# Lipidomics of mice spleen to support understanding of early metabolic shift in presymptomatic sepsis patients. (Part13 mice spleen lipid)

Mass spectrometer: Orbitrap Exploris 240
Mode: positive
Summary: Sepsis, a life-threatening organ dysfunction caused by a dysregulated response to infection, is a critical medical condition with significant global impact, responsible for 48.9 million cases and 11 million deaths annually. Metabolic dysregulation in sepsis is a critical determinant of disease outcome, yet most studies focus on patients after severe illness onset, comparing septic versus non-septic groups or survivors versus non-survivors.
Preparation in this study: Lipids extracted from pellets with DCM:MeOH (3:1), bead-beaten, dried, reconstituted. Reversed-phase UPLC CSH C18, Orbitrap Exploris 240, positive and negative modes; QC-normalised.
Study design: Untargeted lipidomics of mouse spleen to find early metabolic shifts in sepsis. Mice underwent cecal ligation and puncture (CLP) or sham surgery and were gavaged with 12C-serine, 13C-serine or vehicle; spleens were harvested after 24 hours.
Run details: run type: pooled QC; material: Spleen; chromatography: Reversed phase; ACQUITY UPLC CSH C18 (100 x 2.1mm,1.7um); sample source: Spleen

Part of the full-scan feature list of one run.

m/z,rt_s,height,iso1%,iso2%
297.082,86,4.0e8,-,-
445.120,86,3.2e8,38,23
480.157,86,1.8e8,40,26
299.062,86,1.7e8,-,-
298.082,86,8.0e7,-,-
355.070,86,6.0e7,28,17
281.051,86,5.0e7,-,-
224.062,86,4.4e7,7,5
225.043,86,4.3e7,-,-
225.060,86,3.3e7,-,-
301.058,86,2.4e7,15,-
227.022,86,1.4e7,-,-
248.059,86,9.4e6,-,-
604.363,86,1.0e7,50,10
531.274,86,9.0e6,34,-
502.087,86,8.2e6,-,-
485.113,88,2.5e7,39,29
523.097,91,1.7e7,46,30
540.124,92,1.2e7,46,31
355.070,94,1.8e7,28,17
654.332,94,8.6e6,35,7
523.097,103,7.5e6,46,32
358.368,110,8.0e6,24,3
523.097,113,2.2e7,48,32
524.371,115,2.3e7,29,6
576.106,120,8.9e6,-,-
554.176,120,2.0e9,50,34
371.101,120,1.7e9,32,18
537.149,120,4.5e8,45,32
519.139,120,1.7e8,44,28
355.070,120,1.6e8,29,17
223.064,120,9.7e7,-,-
202.078,120,5.3e7,11,-
445.120,120,2.7e7,37,22
299.062,120,2.6e7,22,11
225.043,120,2.5e7,-,-
315.093,120,2.3e7,21,13
297.082,120,2.3e7,27,15
375.095,120,1.8e7,30,-
224.063,120,1.1e7,-,-
285.010,120,9.7e6,-,-
503.107,120,8.3e6,34,-
281.052,121,9.6e6,26,-
227.022,121,8.2e6,-,-
203.086,121,8.2e6,-,-
559.131,122,2.1e7,56,32
575.105,122,1.7e7,-,-
225.060,122,9.0e6,-,-
582.207,123,1.1e8,54,33
596.223,123,2.0e7,57,41
284.331,123,1.1e7,-,-
614.143,126,8.0e6,58,37
686.574,130,1.3e7,41,10
353.266,130,9.8e6,23,-
745.514,130,8.4e6,44,11
691.530,131,1.1e7,-,-
371.101,134,2.2e8,34,18
355.070,134,3.4e7,27,17
448.185,134,8.9e6,32,20
440.410,135,1.0e8,29,5
690.141,136,8.2e6,63,49
540.124,137,1.7e7,46,32
523.097,137,1.2e7,49,33
519.139,141,1.3e7,51,32
690.141,144,1.1e7,61,47
429.089,145,3.7e7,38,25
447.099,145,1.7e7,40,24
537.149,145,1.1e7,-,-
582.207,146,2.0e7,52,35
447.099,156,8.4e6,38,24
650.125,173,1.3e7,-,-
656.226,174,7.6e7,63,45
634.151,174,1.1e7,-,-
651.123,174,9.8e6,-,-
611.168,175,1.7e8,50,41
445.120,175,1.3e8,37,22
202.078,175,6.9e7,9,-
225.043,175,2.1e7,-,-
203.086,175,1.6e7,-,-
635.149,175,7.9e6,47,-
628.195,175,3.6e9,59,43
371.101,175,3.9e8,30,18
223.064,175,2.5e8,-,-
355.070,175,6.8e7,30,22
224.063,175,3.2e7,12,-
389.112,175,2.5e7,31,20
241.074,175,1.3e7,-,-
299.062,175,1.2e7,19,-
593.158,176,9.2e7,60,43
225.061,176,2.8e7,-,-
429.089,176,1.1e7,40,31
297.083,176,1.1e7,-,-
285.010,176,9.0e6,27,-
633.150,177,1.9e7,-,-
649.123,177,1.8e7,-,-
670.242,179,1.9e7,53,39
381.298,189,3.4e7,23,3
742.637,189,1.6e7,47,12
747.592,189,1.0e7,42,11
801.576,189,9.1e6,47,15
690.139,190,9.0e6,60,46
614.143,192,7.5e7,55,40
593.158,192,1.2e7,61,43
445.120,194,4.4e8,43,25
522.204,194,3.7e8,46,28
429.089,194,2.4e7,38,23
550.235,194,1.8e7,53,31
505.178,194,1.1e7,52,25
449.115,194,1.1e7,24,-
630.173,195,2.2e7,57,49
554.176,196,7.6e7,48,34
519.139,196,4.6e7,49,29
447.099,196,1.6e7,36,24
503.108,196,1.8e7,47,29
468.441,197,5.4e7,32,6
524.130,197,1.1e7,47,30
778.212,197,9.2e6,67,54
630.194,198,2.6e7,40,16
656.226,198,1.8e7,59,37
611.168,198,1.8e7,58,42
521.117,198,1.7e7,46,32
568.192,198,1.1e7,47,32
371.316,199,2.5e7,25,4
393.298,199,9.4e6,25,3
593.158,201,1.1e7,57,39
371.101,206,8.2e7,32,18
478.178,206,7.7e7,42,26
297.082,206,1.4e7,-,-
355.070,206,9.4e6,30,19
299.062,206,7.5e6,-,-
593.158,207,2.3e7,53,22
656.226,207,2.1e7,57,29
431.068,207,1.9e7,35,24
611.168,207,8.1e6,-,-
723.588,207,7.8e6,45,13
630.172,207,7.8e7,57,43
538.145,207,3.4e7,48,32
521.118,207,1.7e7,47,29
595.135,208,1.8e7,52,43
658.202,208,1.5e7,66,49
635.128,208,1.2e7,62,38
651.102,208,7.7e6,53,43
538.144,214,4.8e8,50,33
521.118,214,3.7e8,50,33
566.176,214,4.2e7,50,32
299.062,214,1.7e7,-,-
202.078,214,9.3e6,9,-
223.064,214,8.6e6,-,-
580.192,214,8.6e6,52,31
478.178,217,8.4e6,39,26
532.391,221,2.9e7,37,7
459.302,221,8.4e6,32,-
476.329,221,8.2e6,33,5
540.426,222,9.1e6,-,-
703.150,224,2.4e7,-,-
671.173,224,8.1e6,-,-
371.101,224,7.3e7,36,18
223.064,224,4.3e7,-,-
315.093,224,3.0e7,26,12
299.062,224,2.5e7,14,-
707.169,224,2.4e7,-,-
704.148,224,2.0e7,-,-
225.043,224,1.5e7,-,-
268.978,224,8.1e6,-,-
702.213,225,5.0e9,65,52
445.120,225,9.7e7,35,22
667.177,225,8.6e7,62,46
685.187,225,5.3e7,68,59
202.078,225,5.3e7,18,-
355.070,225,3.8e7,31,20
429.089,225,3.3e7,39,24
297.082,225,2.3e7,27,-
708.169,225,2.0e7,67,36
723.142,225,2.0e7,64,58
359.028,225,1.7e7,36,-
463.130,225,1.4e7,43,32
203.086,225,1.2e7,-,-
285.010,225,9.2e6,-,-
730.245,226,1.5e8,67,46
703.110,226,9.3e6,66,-
729.226,226,8.9e6,-,-
519.139,226,8.3e6,-,-
593.158,227,4.6e7,53,38
758.276,227,3.3e7,65,43
744.262,227,2.1e7,60,48
628.194,228,3.0e7,60,40
688.162,237,6.7e7,63,49
732.222,242,1.9e7,66,51
669.155,242,1.4e7,61,45
822.147,242,1.1e7,69,59
852.230,245,8.5e6,80,69
667.176,247,7.1e7,67,48
595.137,247,2.0e7,59,41
730.245,247,1.6e7,72,49
706.212,247,1.1e7,32,9
505.087,247,7.6e6,46,31
596.223,249,1.1e9,55,38
519.139,249,1.7e8,48,32
624.254,249,2.8e7,64,39
371.101,249,1.2e7,28,18
503.107,249,1.1e7,44,32
202.078,249,1.1e7,14,-
822.147,251,9.9e6,69,62
642.211,252,1.6e7,59,44
667.177,255,9.7e6,-,-
730.245,256,1.2e7,66,47
685.187,256,9.5e6,61,48
762.180,262,2.0e8,71,59
790.212,262,1.3e7,71,55
822.147,262,1.3e7,75,64
667.177,265,1.4e7,67,43
780.191,265,1.2e7,68,52
552.197,267,1.8e8,52,35
371.101,267,3.4e7,31,18
445.120,267,1.3e7,43,22
801.552,270,9.3e6,53,15
612.163,273,8.1e8,58,43
595.137,273,4.3e7,53,40
640.195,274,2.5e7,56,42
552.197,282,5.3e7,51,35
832.295,283,4.2e7,-,-
445.120,284,2.6e7,35,-
797.161,284,2.1e7,-,-
741.195,285,7.4e7,71,61
371.101,285,3.3e7,32,20
355.070,285,2.6e7,33,20
777.307,285,2.2e7,-,-
359.028,285,1.4e7,27,25
429.089,285,1.2e7,37,26
779.325,285,9.4e6,-,-
776.232,286,4.9e9,74,61
804.264,286,8.6e7,69,59
202.078,286,5.8e7,14,-
777.138,286,2.5e7,72,36
299.062,286,2.1e7,29,20
798.162,286,1.7e7,80,52
389.112,286,1.2e7,22,-
203.086,286,1.1e7,-,-
223.064,286,1.0e7,-,-
503.107,286,9.8e6,51,30
817.259,286,9.5e6,-,-
781.186,286,2.0e7,79,78
225.043,286,1.0e7,-,-
268.978,286,8.3e6,-,-
803.244,286,7.6e6,-,-
833.295,287,3.4e7,82,46
777.160,287,1.7e7,-,-
779.155,287,7.8e6,-,-
818.281,288,2.0e7,77,61
808.261,288,1.3e7,35,15
670.468,288,1.3e7,51,-
726.530,289,1.1e7,55,17
552.197,292,3.4e7,50,30
762.180,295,3.1e8,71,58
745.154,295,1.3e7,69,59
790.211,295,9.7e6,76,57
702.214,297,1.2e7,68,50
836.199,297,1.9e7,76,71
519.139,301,1.4e7,48,29
568.457,301,1.2e7,35,9
686.182,315,3.0e7,64,49
669.155,315,1.0e7,63,49
767.135,317,9.2e6,64,59
762.180,318,2.8e8,71,58
790.211,318,2.9e7,74,58
783.109,318,1.0e7,70,64
804.226,318,1.0e7,71,58
854.569,323,7.6e6,58,17
670.242,325,1.2e9,61,46
593.158,325,3.7e7,57,42
698.273,325,3.3e7,63,41
912.197,325,2.1e7,81,75
355.070,325,1.2e7,31,17
202.078,325,1.2e7,13,-
716.229,327,1.4e7,63,47
762.180,333,6.7e7,69,58
818.241,333,8.7e6,76,58
790.212,333,1.8e7,75,60
612.200,340,1.1e7,56,41
912.197,340,3.4e7,85,75
940.228,340,1.1e7,88,73
968.260,340,9.6e6,88,76
742.245,344,5.2e7,67,50
830.569,344,1.2e7,51,16
780.553,344,1.1e7,48,13
686.182,345,5.3e8,66,52
836.199,346,3.1e7,81,66
912.197,350,5.6e7,87,77
968.260,350,1.9e7,90,79
940.228,350,1.5e7,81,73
626.215,352,3.4e8,61,44
371.101,352,1.8e7,28,17
654.247,353,1.8e7,58,42
762.180,358,6.8e7,70,58
790.212,358,1.2e7,69,58
756.554,359,1.7e7,48,12
670.242,359,9.2e6,60,42
593.158,359,2.8e7,60,40
806.570,364,4.1e7,53,15
702.214,364,3.2e7,64,47
685.187,364,1.6e7,-,-
686.186,364,1.4e7,-,-
687.185,364,1.1e7,-,-
595.136,364,1.0e7,60,43
882.280,366,1.3e7,-,-
819.211,366,8.4e6,-,-
815.214,368,3.5e7,73,66
871.180,368,2.0e7,-,-
445.120,368,9.4e6,-,-
877.261,368,8.0e6,-,-
850.251,368,4.1e9,79,68
299.062,368,1.9e7,22,16
852.165,368,1.8e7,55,-
202.078,369,4.7e7,14,-
355.070,369,3.0e7,24,16
371.101,369,1.5e7,34,17
857.202,369,1.1e7,67,28
285.010,369,7.8e6,-,-
906.314,370,5.1e7,81,73
892.300,370,2.3e7,77,-
872.182,370,1.7e7,-,-
873.179,370,1.7e7,39,29
359.028,370,1.4e7,-,-
268.978,370,9.2e6,-,-
852.335,370,1.4e7,-,-
203.086,370,1.0e7,-,-
878.282,371,7.4e7,89,71
894.302,372,1.4e7,-,-
626.216,375,5.8e7,53,38
564.251,375,1.1e7,60,32
702.214,377,2.3e8,66,50
685.187,377,6.1e7,65,50
730.245,377,1.6e7,72,53
595.137,378,5.0e7,58,37
782.569,380,4.5e7,48,13
836.199,380,3.8e7,84,71
912.197,380,1.2e7,87,77
698.499,380,1.1e7,51,11
819.172,380,8.4e6,76,66
754.562,381,1.1e7,54,-
626.216,387,4.2e7,58,40
760.201,388,9.9e6,-,-
761.202,388,7.7e6,68,34
724.143,392,8.7e6,-,-
702.214,392,7.7e8,66,52
595.137,392,1.5e8,53,38
667.177,392,6.9e7,64,46
685.187,392,3.8e7,66,56
707.169,392,1.6e7,-,-
563.074,392,1.3e7,47,37
651.145,392,1.2e7,65,52
579.106,392,9.6e6,59,35
202.078,392,9.3e6,11,-
745.261,393,1.0e7,-,-
746.259,393,8.6e6,45,23
730.245,394,4.8e7,64,49
723.143,394,1.3e7,-,-
728.230,394,1.3e7,65,-
709.168,394,8.3e6,46,-
744.260,395,1.5e7,-,-
708.169,395,1.0e7,-,-
832.585,396,7.6e6,-,-
912.197,396,1.6e7,86,78
756.554,397,1.2e7,49,10
744.554,398,1.3e7,48,13
703.575,402,2.7e8,44,11
725.557,403,7.8e6,44,12
836.199,406,1.2e7,77,70
806.569,408,8.2e7,52,20
706.538,413,3.2e7,44,10
832.585,421,1.3e7,52,16
836.544,422,1.2e7,54,17
667.176,430,1.5e7,-,-
202.078,430,1.1e7,12,-
744.260,430,1.1e9,69,54
668.178,430,1.1e7,65,30
800.322,430,8.2e6,-,-
772.292,432,3.0e7,74,58
760.201,432,1.7e7,73,58
790.247,432,8.0e6,78,66
536.165,433,2.4e7,48,31
904.591,435,3.4e7,52,17
732.554,436,6.9e7,46,-
782.569,438,7.1e8,49,13
764.523,438,3.2e7,50,14
804.551,439,2.4e7,49,15
873.160,449,9.6e6,84,76
816.263,450,2.0e7,77,-
857.185,450,9.6e6,-,-
705.591,450,9.3e6,40,15
858.186,450,8.5e6,76,45
760.201,450,2.4e8,71,56
852.230,450,1.6e8,79,65
880.262,450,6.0e7,82,66
908.293,450,2.3e7,85,72
817.194,450,2.2e7,75,66
894.277,450,1.5e7,85,71
808.585,452,1.5e8,52,15
836.199,452,1.6e7,81,70
790.538,452,1.4e7,48,16
